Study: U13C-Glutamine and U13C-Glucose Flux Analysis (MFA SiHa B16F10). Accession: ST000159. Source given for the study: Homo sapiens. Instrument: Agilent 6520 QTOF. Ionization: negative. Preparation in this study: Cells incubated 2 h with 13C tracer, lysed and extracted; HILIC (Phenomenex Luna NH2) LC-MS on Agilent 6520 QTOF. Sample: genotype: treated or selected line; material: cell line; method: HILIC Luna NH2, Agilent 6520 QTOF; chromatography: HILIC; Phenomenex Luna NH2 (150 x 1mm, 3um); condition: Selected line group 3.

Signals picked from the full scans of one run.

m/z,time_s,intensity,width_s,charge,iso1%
316.066,557,1.7e3,19,-,-
826.557,557,1.3e3,71,-,-
442.131,558,3.0e3,10,-,-
248.043,559,3.8e3,88,-,-
187.106,561,1.9e3,33,-,-
333.100,561,1.5e3,13,-,-
130.057,561,1.3e3,9,-,-
215.030,562,2.3e3,32,-,-
155.044,563,2.7e3,26,-,-
252.084,564,1.9e3,48,-,-
374.139,564,1.2e3,15,-,-
556.194,564,1.1e3,29,-,-
464.300,565,1.4e3,44,-,-
422.111,565,1.4e3,32,-,-
389.123,566,3.5e3,40,-,-
756.552,566,1.4e3,74,-,-
130.083,566,1.1e3,43,-,-
333.094,567,1.4e3,10,-,-
132.011,568,2.7e3,44,-,-
330.082,568,2.4e3,58,-,-
373.124,568,1.6e3,51,-,-
120.039,569,1.2e3,10,-,-
372.137,570,1.8e3,34,-,-
793.586,570,1.7e3,48,-,-
346.092,570,1.4e3,94,-,-
637.215,570,1.1e3,9,-,-
329.091,571,3.6e3,69,-,-
155.048,571,3.3e3,9,-,-
215.033,571,2.0e3,10,-,-
402.138,571,1.3e3,43,-,-
783.568,572,1.7e3,58,-,-
313.906,572,1.2e3,17,-,-
215.069,573,2.0e3,10,-,-
143.045,573,1.5e3,37,-,-
195.036,573,1.5e3,25,-,-
297.029,574,1.2e3,15,-,-
316.064,575,1.8e3,30,-,-
222.115,575,1.6e3,7,-,-
278.114,575,1.3e3,20,-,-
637.211,575,1.3e3,22,-,-
782.564,576,3.0e3,79,-,-
781.569,576,3.0e3,76,-,-
285.099,576,1.6e3,29,-,-
513.152,576,1.2e3,13,-,-
730.544,577,1.6e3,76,-,-
329.920,577,1.4e3,21,-,-
120.039,577,1.4e3,30,-,-
444.138,577,1.2e3,6,-,-
815.562,578,2.8e3,59,-,-
317.093,578,2.0e3,44,-,-
290.068,578,1.5e3,17,-,-
242.080,578,1.1e3,17,-,-
312.907,579,4.2e3,43,-,-
218.095,579,3.9e3,11,-,-
155.055,579,3.5e3,6,-,-
331.918,579,1.6e3,46,-,-
262.058,579,1.4e3,38,-,-
334.058,580,3.0e3,35,-,-
369.239,580,2.1e3,105,1,26
276.931,580,1.9e3,25,-,-
260.918,580,1.7e3,32,-,-
846.558,580,1.5e3,25,-,-
311.911,580,1.3e3,31,-,-
297.029,580,1.2e3,5,-,-
314.904,581,1.9e3,38,-,-
431.175,581,1.2e3,25,-,-
982.994,582,3.0e3,69,-,-
816.602,582,2.4e3,48,-,-
313.908,582,1.2e3,38,-,-
227.203,582,1.2e3,5,-,-
336.898,583,1.4e3,34,-,-
210.931,584,2.5e3,55,-,-
271.154,584,1.2e3,19,-,-
792.583,585,3.5e3,50,-,-
263.053,585,2.9e3,49,-,-
332.915,585,2.9e3,35,-,-
257.924,585,2.7e3,40,-,-
327.034,585,2.0e3,21,-,-
279.038,585,1.8e3,62,-,-
374.136,585,1.4e3,38,-,-
305.072,585,1.2e3,13,-,-
198.953,586,2.3e3,30,-,-
232.923,586,2.1e3,48,-,-
329.094,587,3.5e3,22,-,-
809.568,587,2.0e3,59,-,-
390.127,587,1.8e3,47,-,-
333.090,587,1.7e3,23,-,-
329.924,587,1.7e3,15,-,-
317.097,587,1.6e3,11,-,-
331.102,588,3.4e3,68,-,-
389.126,588,2.4e3,17,-,-
259.920,588,2.1e3,39,-,-
383.115,588,2.0e3,42,-,-
388.130,589,3.6e3,62,-,-
817.606,589,1.5e3,41,-,-
303.076,589,1.4e3,53,-,-
328.150,590,2.6e3,37,-,-
422.107,590,1.8e3,8,-,-
806.583,590,1.7e3,58,-,-
173.090,590,1.3e3,9,-,-
373.130,590,1.1e3,16,-,-
808.565,591,4.1e3,51,-,-
217.116,591,2.8e3,56,-,-
855.977,591,1.4e3,45,-,-
290.071,591,1.1e3,5,-,-
395.970,592,2.8e3,24,-,-
810.559,592,1.9e3,69,-,-
315.110,593,1.4e3,33,-,-
274.986,593,1.3e3,23,-,-
431.178,593,1.2e3,12,-,-
272.987,594,2.8e3,32,-,-
524.295,594,2.5e3,16,-,-
286.102,594,2.3e3,22,-,-
304.084,594,2.2e3,7,-,-
286.930,594,1.4e3,9,-,-
392.959,594,1.3e3,27,-,-
196.009,595,2.4e3,23,-,-
289.954,595,1.9e3,6,-,-
276.052,595,1.8e3,10,-,-
192.998,595,1.8e3,19,-,-
229.977,595,1.5e3,11,-,-
116.071,595,1.3e3,8,-,-
122.072,595,1.1e3,18,-,-
135.045,596,2.4e3,14,-,-
217.064,596,2.3e3,15,-,-
242.078,596,2.2e3,15,-,-
372.132,596,1.7e3,10,-,-
306.008,596,1.6e3,12,-,-
244.128,596,1.4e3,10,-,-
408.981,596,1.2e3,10,-,-
588.300,596,1.2e3,16,-,-
307.955,596,1.1e3,14,-,-
958.972,597,3.7e3,34,-,-
522.282,597,3.4e3,16,-,-
309.082,597,3.1e3,14,-,-
236.061,597,2.7e3,15,-,-
311.092,597,2.1e3,6,-,-
164.039,597,1.6e3,13,-,-
238.067,597,1.4e3,11,-,-
261.062,598,4.1e3,7,-,-
148.990,598,3.8e3,16,-,-
186.112,598,3.0e3,12,-,-
130.056,598,2.1e3,9,-,-
283.091,598,2.0e3,8,-,-
229.032,598,1.9e3,13,-,-
288.075,598,1.8e3,8,-,-
163.042,598,1.8e3,13,-,-
280.075,598,1.4e3,10,-,-
300.992,598,1.2e3,9,-,-
117.034,599,4.1e3,16,-,-
272.002,599,2.5e3,11,-,-
252.086,599,2.4e3,12,-,-
281.079,599,2.4e3,12,-,-
225.085,599,2.3e3,15,-,-
291.095,599,2.2e3,6,-,-
114.024,599,1.9e3,16,-,-
340.096,599,1.7e3,10,-,-
308.112,599,1.7e3,9,-,-
337.083,599,1.6e3,18,-,-
131.046,599,1.5e3,35,-,-
307.009,599,1.5e3,10,-,-
241.066,599,1.4e3,16,-,-
298.989,600,4.0e3,13,-,-
291.098,600,2.0e3,11,-,-
92.034,600,1.6e3,24,-,-
149.052,600,1.5e3,8,-,-
116.067,600,1.4e3,8,-,-
283.989,600,1.4e3,9,-,-
421.100,600,1.3e3,16,-,-
316.058,600,1.2e3,6,-,-
226.087,601,3.8e3,19,-,-
318.128,601,2.0e3,11,-,-
400.056,601,2.0e3,8,-,-
315.117,601,1.6e3,4,-,-
316.119,602,3.9e3,11,-,-
423.104,602,3.5e3,13,-,-
422.104,602,3.4e3,15,-,-
452.176,602,3.2e3,20,1,30
248.043,602,1.7e3,10,-,-
419.096,602,1.5e3,15,-,-
523.285,602,1.1e3,18,-,-
116.034,603,2.6e3,17,-,-
1010.027,603,2.0e3,17,-,-
803.563,603,1.9e3,38,-,-
149.054,603,1.8e3,8,-,-
290.077,603,1.3e3,13,-,-
1013.035,604,3.4e3,15,1,23
130.051,604,2.1e3,14,-,-
408.081,604,2.0e3,20,-,-
290.995,604,1.4e3,11,-,-
291.996,605,4.6e3,20,-,-
288.985,605,2.8e3,22,-,-
405.071,605,1.4e3,17,-,-
446.150,606,1.5e3,7,-,-
216.080,607,3.7e3,6,-,-
137.035,607,2.4e3,33,-,-
315.122,607,1.2e3,5,-,-
89.024,607,1.2e3,22,-,-
465.170,609,1.4e3,24,-,-
802.561,610,3.6e3,41,-,-
